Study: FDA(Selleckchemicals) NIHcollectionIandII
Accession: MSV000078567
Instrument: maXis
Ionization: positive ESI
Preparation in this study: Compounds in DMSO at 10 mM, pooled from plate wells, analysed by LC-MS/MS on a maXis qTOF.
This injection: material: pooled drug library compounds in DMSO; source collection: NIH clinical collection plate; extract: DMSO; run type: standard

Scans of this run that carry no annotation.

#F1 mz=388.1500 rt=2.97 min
INTENSE (50-100%) | 187.087
MODERATE (10-50%) | 188.092 388.144
FAINT (0-10%) | 121.024 144.065 149.033 158.961 167.074 170.960 182.100 187.159 227.094 247.036 284.044 305.142 309.066 311.158 311.228 315.007 330.004 343.038 343.196 371.226 371.257

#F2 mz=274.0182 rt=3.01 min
INTENSE (50-100%) | 230.073 274.020
MODERATE (10-50%) | 167.072 198.984 231.077 272.083
FAINT (0-10%) | 55.929 118.060 126.128 139.052 168.074 170.968 175.989 176.982 180.082 182.096 183.100 194.097 200.982 201.033 201.970 202.040 228.002 230.009 232.071 233.074 247.989 261.007

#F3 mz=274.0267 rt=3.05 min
INTENSE (50-100%) | 274.024
MODERATE (10-50%) | 167.072 194.096 198.989 230.072 272.084
FAINT (0-10%) | 96.886 117.057 118.067 126.126 139.057 161.043 168.074 171.137 180.079 182.095 183.098 185.941 193.098 201.097 217.971 227.979 229.111 231.079 244.988 246.992 247.990 272.002

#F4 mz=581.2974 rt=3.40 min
INTENSE (50-100%) | 187.087 581.294
MODERATE (10-50%) | 188.091
FAINT (0-10%) | 119.068 135.006 159.096 189.093 206.118 237.087 242.924 267.195 283.120 284.142 296.151 298.153 364.808 407.207 408.996 409.218 449.343 478.537 483.828 508.471 509.755 535.092 564.896 578.334 579.363

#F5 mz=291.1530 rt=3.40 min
INTENSE (50-100%) | 291.150
MODERATE (10-50%) | 160.099 187.089 285.146
FAINT (0-10%) | 106.068 119.067 141.072 146.115 149.026 188.086 205.040 215.036 225.138 234.993 243.104 274.031 274.104 282.143 284.145 284.179 289.034 289.095 289.119

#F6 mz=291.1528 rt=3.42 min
INTENSE (50-100%) | 187.087
MODERATE (10-50%) | 112.077 141.080 159.094 163.095 187.159 188.096 220.937 282.156 284.143 284.219 289.203
FAINT (0-10%) | 162.095 258.003 273.219 285.141

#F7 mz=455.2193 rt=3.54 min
INTENSE (50-100%) | 167.070 203.068 455.214
MODERATE (10-50%) | 204.070 305.204
FAINT (0-10%) | 107.047 111.084 152.042 155.085 168.072 182.100 183.059 201.053 205.091 225.857 230.115 234.999 243.115 245.128 251.147 270.304 290.986 298.916 304.206 338.903 379.916 391.074 434.652

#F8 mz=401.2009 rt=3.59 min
INTENSE (50-100%) | 265.160 311.165
MODERATE (10-50%) | 78.016 84.953 147.082 151.081 157.103 167.094 171.081 173.097 191.095 223.110 266.164 267.171 283.166 293.156 312.166 326.154
FAINT (0-10%) | 69.959 133.063 139.076 144.089 158.112 175.103 210.099 224.124 251.141 275.145

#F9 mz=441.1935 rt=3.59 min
INTENSE (50-100%) | 307.165 351.158
MODERATE (10-50%) | 352.160 369.165
FAINT (0-10%) | 113.020 148.082 193.043 267.210 289.081 304.300 306.893 308.171 309.159 311.172 313.198 323.163 325.176 326.176 341.171 348.190 350.047 353.159 361.133 367.111 370.170 401.209 428.116 431.185

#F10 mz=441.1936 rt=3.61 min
INTENSE (50-100%) | 351.156
MODERATE (10-50%) | 307.168 323.161 352.165 369.171 441.189
FAINT (0-10%) | 113.025 126.900 175.118 182.099 206.095 215.077 289.156 300.332 302.775 306.078 307.001 308.172 319.083 325.148 326.173 343.085 348.208 351.258 353.163 354.133 370.182 371.182

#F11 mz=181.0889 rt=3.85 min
INTENSE (50-100%) | 166.063
MODERATE (10-50%) | 123.083 135.044 136.052 141.956 165.055 167.067 181.087
FAINT (0-10%) | 92.065 97.966 98.997 106.042 108.059 113.084 118.942 119.053 121.028 122.031 123.042 123.832 137.056 151.039 151.079 153.081 156.872 157.042 163.054 166.023

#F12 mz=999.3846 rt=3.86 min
INTENSE (50-100%) | 531.152 533.152
MODERATE (10-50%) | 166.062 181.084 373.194 374.201 467.212 468.217 469.223 532.159 999.372
FAINT (0-10%) | 150.007 182.100 203.067 261.120 328.068 329.082 448.073 470.224 517.119 531.350 533.243 534.149 572.175 657.281 820.992 849.173 853.878

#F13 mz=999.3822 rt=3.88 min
INTENSE (50-100%) | 531.151
MODERATE (10-50%) | 181.085 373.192 467.212 532.154 533.149 999.369
FAINT (0-10%) | 128.960 183.064 203.065 204.074 263.137 285.041 328.061 371.786 374.199 375.207 407.299 468.220 468.842 469.228 470.234 529.132 534.000 534.155 535.148 535.505 864.138

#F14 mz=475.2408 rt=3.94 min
INTENSE (50-100%) | 475.237
FAINT (0-10%) | 131.082 150.983 165.055 181.097 183.092 203.072 204.075 247.152 306.200 325.881 387.926 451.975

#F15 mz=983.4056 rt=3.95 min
INTENSE (50-100%) | 515.174
MODERATE (10-50%) | 246.155 350.040 451.240 513.162 516.176 517.174 518.176 531.151 533.156
FAINT (0-10%) | 181.083 214.960 295.071 300.056 452.237 453.254 467.213 470.227 475.240 476.258 507.825 520.075 532.161 872.832 889.706

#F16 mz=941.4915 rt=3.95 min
INTENSE (50-100%) | 453.255
MODERATE (10-50%) | 454.258 475.237 476.246 491.215 492.214
FAINT (0-10%) | 287.088 427.071 455.257 476.124 477.243 487.324 493.211 593.911 597.871 822.676 832.266 882.608 894.670

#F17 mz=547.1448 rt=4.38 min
INTENSE (50-100%) | 285.064
MODERATE (10-50%) | 286.066 287.067 303.076 476.007
FAINT (0-10%) | 128.065 215.004 263.086 280.130 282.056 282.688 290.983 291.061 305.073 400.062 410.850 501.160 513.167 526.974

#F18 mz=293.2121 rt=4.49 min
INTENSE (50-100%) | 293.210
MODERATE (10-50%) | 141.070
FAINT (0-10%) | 93.069 105.072 119.845 121.094 142.075 160.134 188.103 193.065 205.111 206.112 206.919 218.106 235.124 261.168 261.912 291.195

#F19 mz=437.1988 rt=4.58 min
INTENSE (50-100%) | 437.194
FAINT (0-10%) | 122.135 134.973 135.056 275.192 303.119 320.285 330.734 354.995 362.837 389.083 394.828 398.832 414.176 417.419 420.009 435.096 435.673

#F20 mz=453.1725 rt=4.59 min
INTENSE (50-100%) | 453.166
FAINT (0-10%) | 192.087 279.870 287.834 301.889 326.876 383.762 423.860 425.229 434.506

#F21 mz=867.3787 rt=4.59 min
INTENSE (50-100%) | 453.169
MODERATE (10-50%) | 454.174 455.167
FAINT (0-10%) | 195.103 437.191 452.186 455.438 456.172 457.166 461.814 565.781 567.045 600.838 688.859 740.986 778.662 800.112

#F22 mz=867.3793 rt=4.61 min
INTENSE (50-100%) | 453.166
MODERATE (10-50%) | 454.172 455.162
FAINT (0-10%) | 278.720 298.882 391.478 437.198 438.190 439.186 453.367 454.933 479.892 599.848 622.928 638.035 705.063 749.168 782.349 838.853

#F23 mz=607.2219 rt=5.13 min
INTENSE (50-100%) | 424.166
MODERATE (10-50%) | 278.055 280.067 292.090 294.086 295.089 422.163 423.173 425.172 426.172 442.172 443.179 586.201 587.207 605.207
FAINT (0-10%) | 117.070 119.084 131.086 246.133 256.931 279.079 282.090 283.126 310.127 346.990 427.179 441.181 588.204

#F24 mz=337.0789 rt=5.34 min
INTENSE (50-100%) | 337.076
FAINT (0-10%) | 147.113 151.152 206.067 209.101 236.138 241.042 250.149 261.941 265.159 300.132 302.139 305.094

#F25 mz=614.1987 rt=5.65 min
INTENSE (50-100%) | 614.191
MODERATE (10-50%) | 340.058 354.047 502.135 554.758 612.187
FAINT (0-10%) | 179.005 226.953 230.934 270.979 344.857 349.115 450.888 453.309 503.001 546.117 567.733 576.746 594.731 610.124

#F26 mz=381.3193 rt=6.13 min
INTENSE (50-100%) | 381.316
MODERATE (10-50%) | 109.102 119.087 135.082 135.118 143.083 149.096 149.135 169.100 189.166 237.163 255.174 269.193 271.200 363.308
FAINT (0-10%) | 133.098 145.100 157.101 175.153 185.128 223.148 241.194 243.212 245.231 247.243 253.196 257.221 364.306

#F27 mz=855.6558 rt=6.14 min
INTENSE (50-100%) | 439.319
MODERATE (10-50%) | 440.321 441.323
FAINT (0-10%) | 279.132 302.828 338.925 357.147 362.224 371.176 375.861 389.881 395.821 397.228 424.888 434.909 437.307 439.136 439.712 439.791 442.295 444.819 466.888 524.291 765.716 776.437 786.580 812.438 851.542

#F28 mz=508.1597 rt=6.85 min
INTENSE (50-100%) | 337.120 355.128
MODERATE (10-50%) | 119.050 159.094 185.070 186.073 234.124 265.135 280.124 293.126 297.123 309.129 311.140 318.082 319.106 338.120 356.132 464.161
FAINT (0-10%) | 146.086 184.887 235.085 279.767 291.105 298.139 310.128 357.143 371.172 464.225

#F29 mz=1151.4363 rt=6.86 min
INTENSE (50-100%) | 355.129 464.163 576.216
MODERATE (10-50%) | 293.129 337.119 338.121 356.132 405.181 423.191 465.165 508.155 509.156 577.220
FAINT (0-10%) | 294.129 311.137 318.080 319.107 320.112 339.124 357.132 406.186 424.196 425.200 466.166 510.153 532.224 578.215 579.213

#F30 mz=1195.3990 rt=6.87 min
INTENSE (50-100%) | 620.179 621.180
MODERATE (10-50%) | 598.190
FAINT (0-10%) | 508.134 513.144 531.102 534.129 535.114 563.156 576.148 598.269 599.205 599.784 600.218 615.160 622.171 633.162 806.147 910.760 969.285 987.288 1147.047

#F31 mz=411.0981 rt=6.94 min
INTENSE (50-100%) | 411.095
FAINT (0-10%) | 68.883 143.016 200.074 205.193 213.126 276.934 301.148 328.772 329.165 342.197 353.305 369.100 371.164 373.092 377.688 386.844 402.681 406.247

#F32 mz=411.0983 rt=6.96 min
INTENSE (50-100%) | 411.093
MODERATE (10-50%) | 301.141
FAINT (0-10%) | 208.077 254.099 285.146 289.214 297.243 300.370 309.136 364.994 365.873 369.174 370.881 371.165 371.733 388.271 402.909 407.285

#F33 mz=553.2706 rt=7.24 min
INTENSE (50-100%) | 243.118
MODERATE (10-50%) | 244.119 553.269
FAINT (0-10%) | 48.953 142.075 165.070 177.160 215.089 226.955 228.092 242.226 242.890 243.197 245.122 262.041 279.824 294.945 301.124 347.086 356.812 375.838 381.182 409.206 491.507 510.992 512.730 526.983 551.349

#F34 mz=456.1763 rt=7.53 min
INTENSE (50-100%) | 438.161
MODERATE (10-50%) | 131.086 267.071 292.051 439.166 440.160 456.170
FAINT (0-10%) | 107.966 115.054 145.096 243.103 243.895 246.813 266.071 290.084 297.050 303.891 311.091 320.871 345.889 359.312 394.187 407.121 421.156 441.156 442.165 443.121 453.256

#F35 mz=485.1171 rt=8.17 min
INTENSE (50-100%) | 485.114
FAINT (0-10%) | 133.946 216.917 220.940 225.110 253.031 287.237 314.852 356.429 393.394 398.245 415.162 417.204 418.942 419.765 432.348 465.243 469.934 482.831

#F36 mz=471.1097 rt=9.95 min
INTENSE (50-100%) | 471.106
MODERATE (10-50%) | 172.114
FAINT (0-10%) | 116.053 128.143 173.119 200.955 205.910 208.077 218.076 227.076 234.037 235.124 268.021 270.038 286.035 287.035 296.022 323.299 358.066 365.786 395.160 433.072 438.261 442.161 452.851 457.292 467.340 469.290

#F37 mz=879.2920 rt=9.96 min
INTENSE (50-100%) | 471.105 473.103
MODERATE (10-50%) | 172.115 288.040 472.111 474.106 475.098
FAINT (0-10%) | 116.053 129.148 173.117 173.138 200.952 226.952 269.030 269.954 270.033 270.979 283.032 287.028 296.913 362.917 362.950 410.854 476.086 613.767 640.098 764.274 821.929

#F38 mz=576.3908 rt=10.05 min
INTENSE (50-100%) | 576.385
FAINT (0-10%) | 118.100 158.962 188.103 226.951 238.908 242.923 279.076 294.105 300.906 314.249 349.367 358.277 384.196 430.914 436.164 542.336 546.371 555.218 565.408 565.877 573.399 573.896 574.416

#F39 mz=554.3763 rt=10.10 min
INTENSE (50-100%) | 554.373
MODERATE (10-50%) | 226.953
FAINT (0-10%) | 159.969 188.106 211.992 216.922 220.931 243.160 254.154 314.754 328.156 350.078 352.897 357.212 362.937 420.892 441.288 490.313 495.168 518.316 519.332 521.366 537.988 543.891 544.388 544.596 551.895 552.385

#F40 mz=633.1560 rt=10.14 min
INTENSE (50-100%) | 633.152
MODERATE (10-50%) | 226.951
FAINT (0-10%) | 158.966 168.182 200.948 216.926 235.136 294.942 306.894 347.654 360.953 361.285 362.926 363.936 372.101 430.911 431.912 436.676 465.222 498.175 498.906 556.846 566.904 567.871 604.342 618.367 618.580 631.430

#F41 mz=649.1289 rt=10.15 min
INTENSE (50-100%) | 649.125
FAINT (0-10%) | 158.962 226.951 227.956 362.925 364.930 375.935 442.874 447.914 465.226 510.920 516.948 530.104 620.388 647.444

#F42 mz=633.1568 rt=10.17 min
INTENSE (50-100%) | 633.151
MODERATE (10-50%) | 226.952 362.927 430.916
FAINT (0-10%) | 158.965 227.953 257.965 283.187 288.929 306.183 328.040 329.235 363.058 363.934 372.965 399.369 421.896 428.920 431.916 441.028 455.706 465.217 498.899 532.861 598.925 599.410 630.437 631.445

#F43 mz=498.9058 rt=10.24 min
INTENSE (50-100%) | 226.953
MODERATE (10-50%) | 158.964 228.958 362.928 430.908 497.384
FAINT (0-10%) | 156.143 158.911 184.885 227.957 243.104 252.879 289.143 294.938 295.113 306.885 320.853 363.947 364.105 371.165 373.212 377.225 421.259 467.797 495.420 496.338 496.821 497.324

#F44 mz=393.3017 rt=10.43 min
INTENSE (50-100%) | 158.963 188.094 214.220 292.237 296.104 318.123 350.274

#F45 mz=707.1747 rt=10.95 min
INTENSE (50-100%) | 707.168
MODERATE (10-50%) | 226.951 430.917
FAINT (0-10%) | 158.966 235.142 277.140 298.105 320.874 336.128 346.063 362.923 363.923 379.920 400.966 420.879 431.029 431.910 432.915 467.822 474.314 474.657 488.832 499.917 500.941 573.853 639.453 682.938 705.472

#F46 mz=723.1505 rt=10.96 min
INTENSE (50-100%) | 723.142
MODERATE (10-50%) | 158.962 226.952 362.929 498.898 566.880 721.477
FAINT (0-10%) | 228.954 230.922 243.936 295.126 317.900 353.085 431.916 443.795 447.903 457.832 515.912 556.765 589.863 651.866 685.426 715.460 719.468

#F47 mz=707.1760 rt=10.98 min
INTENSE (50-100%) | 707.170
FAINT (0-10%) | 158.964 160.972 162.940 184.896 226.951 235.045 263.123 294.943 301.226 304.871 310.906 335.971 353.093 361.282 362.925 430.913 431.921 432.912 447.904 499.915 501.958 567.890 576.130 635.876 641.852 675.506 705.483

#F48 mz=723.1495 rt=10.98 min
INTENSE (50-100%) | 723.142
MODERATE (10-50%) | 158.962 226.952 362.925 447.901
FAINT (0-10%) | 216.991 227.953 243.941 353.089 364.930 430.920 448.889 449.913 463.120 464.762 464.895 498.909 517.867 540.876 561.340 665.528 685.427 719.485 721.465

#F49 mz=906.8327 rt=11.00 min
INTENSE (50-100%) | 226.951
MODERATE (10-50%) | 158.967 362.932 430.913 498.917 566.896 634.876 636.885 702.868 770.862 838.842
FAINT (0-10%) | 226.992 258.903 268.968 270.986 294.949 326.179 410.870 437.187 546.957 551.523 568.901 571.015 635.880 638.860 707.201 774.814 839.799

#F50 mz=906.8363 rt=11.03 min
INTENSE (50-100%) | 226.951
MODERATE (10-50%) | 294.937 362.923 430.908 498.897 566.884 610.329 634.875 702.859 770.854 838.834
FAINT (0-10%) | 81.939 158.967 227.957 243.933 295.002 297.991 306.896 371.156 420.886 431.927 437.148 479.002 636.879 704.854 756.074 849.149 850.739

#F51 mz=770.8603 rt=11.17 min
INTENSE (50-100%) | 226.951
MODERATE (10-50%) | 158.965 362.920 430.913 431.907 498.900 499.912 566.885 634.886 702.861 770.860
FAINT (0-10%) | 218.924 227.025 227.959 228.957 230.916 275.033 290.871 298.923 358.849 420.887 439.144 498.992 500.816 500.927 537.350 714.858 725.315
